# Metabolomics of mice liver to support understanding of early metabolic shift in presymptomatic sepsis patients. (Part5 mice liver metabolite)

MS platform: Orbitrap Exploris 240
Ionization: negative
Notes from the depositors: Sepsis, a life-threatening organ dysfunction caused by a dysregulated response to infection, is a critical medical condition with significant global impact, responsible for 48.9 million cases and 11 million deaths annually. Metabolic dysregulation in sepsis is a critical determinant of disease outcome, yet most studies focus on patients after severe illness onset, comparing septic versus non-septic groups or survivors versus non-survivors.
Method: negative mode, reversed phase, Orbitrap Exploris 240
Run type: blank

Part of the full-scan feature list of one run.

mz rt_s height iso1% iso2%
507.876 848 4.3e4 - -
288.936 848 3.7e4 - -
215.862 848 3.3e4 - -
464.803 848 3.2e4 - -
248.922 849 4.1e4 - -
235.827 849 3.2e4 - -
192.890 849 2.8e4 - -
348.839 849 2.7e4 - -
398.887 850 4.5e4 - -
754.740 850 4.2e4 - -
231.871 850 3.7e4 - -
517.779 850 3.3e4 - -
168.836 850 4.0e4 - -
594.838 850 3.7e4 - -
598.854 850 3.5e4 - -
172.894 850 3.3e4 - -
678.796 851 3.8e4 - -
256.868 851 3.8e4 - -
536.211 851 3.4e4 - -
135.895 851 3.0e4 - -
290.890 851 3.0e4 - -
119.033 851 3.0e4 - -
214.880 851 2.8e4 - -
102.934 852 7.5e4 - -
349.867 852 5.8e4 - -
228.897 852 4.1e4 - -
793.690 852 3.7e4 - -
237.959 852 3.0e4 - -
318.798 852 4.0e4 - -
159.887 852 4.0e4 - -
372.901 852 4.0e4 - -
155.897 852 3.8e4 - -
260.902 852 3.8e4 - -
165.894 852 3.7e4 - -
407.879 852 3.4e4 - -
342.825 852 3.3e4 - -
115.957 852 2.9e4 - -
138.899 852 2.8e4 - -
280.869 852 2.8e4 - -
482.810 852 2.5e4 - -
159.860 852 2.3e4 - -
318.891 852 2.3e4 - -
224.909 853 4.1e4 - -
264.889 853 3.6e4 - -
561.865 853 3.6e4 - -
312.836 853 3.5e4 - -
206.855 853 3.3e4 - -
532.810 853 2.8e4 - -
199.894 854 3.3e4 - -
327.906 854 3.3e4 - -
602.765 854 2.9e4 - -
212.921 855 4.6e4 - -
184.890 855 3.9e4 - -
178.961 855 3.5e4 - -
488.778 855 3.3e4 - -
238.858 855 3.0e4 - -
250.884 856 4.0e4 - -
860.677 856 3.9e4 - -
455.787 856 3.2e4 - -
143.914 856 2.9e4 - -
158.893 856 2.6e4 - -
136.872 857 4.0e4 - -
236.879 858 4.0e4 - -
350.858 858 3.5e4 - -
261.881 858 3.3e4 - -
288.937 858 4.4e4 - -
349.903 858 3.3e4 - -
131.944 858 3.2e4 - -
284.878 859 3.8e4 - -
215.862 859 3.1e4 - -
220.945 860 4.2e4 - -
517.779 860 3.4e4 - -
190.923 860 2.8e4 - -
357.922 861 4.7e4 - -
208.977 861 2.7e4 - -
227.887 861 2.6e4 - -
468.816 861 4.0e4 - -
617.767 861 3.1e4 - -
174.961 861 2.9e4 - -
738.767 862 4.6e4 - -
463.162 862 4.5e4 - -
557.871 862 4.2e4 - -
466.796 862 2.9e4 - -
633.167 863 6.3e4 - -
461.216 863 5.0e4 - -
141.936 863 4.9e4 - -
754.741 863 4.1e4 - -
362.941 863 3.6e4 - -
342.825 863 3.5e4 - -
442.152 863 3.4e4 - -
402.164 863 1.0e5 - -
173.876 863 4.4e4 - -
339.807 863 3.7e4 - -
474.781 863 3.6e4 - -
390.872 863 3.5e4 - -
538.801 863 3.4e4 - -
473.191 864 7.6e4 - -
487.170 864 7.3e4 - -
445.239 864 6.9e4 - -
503.155 864 4.6e4 - -
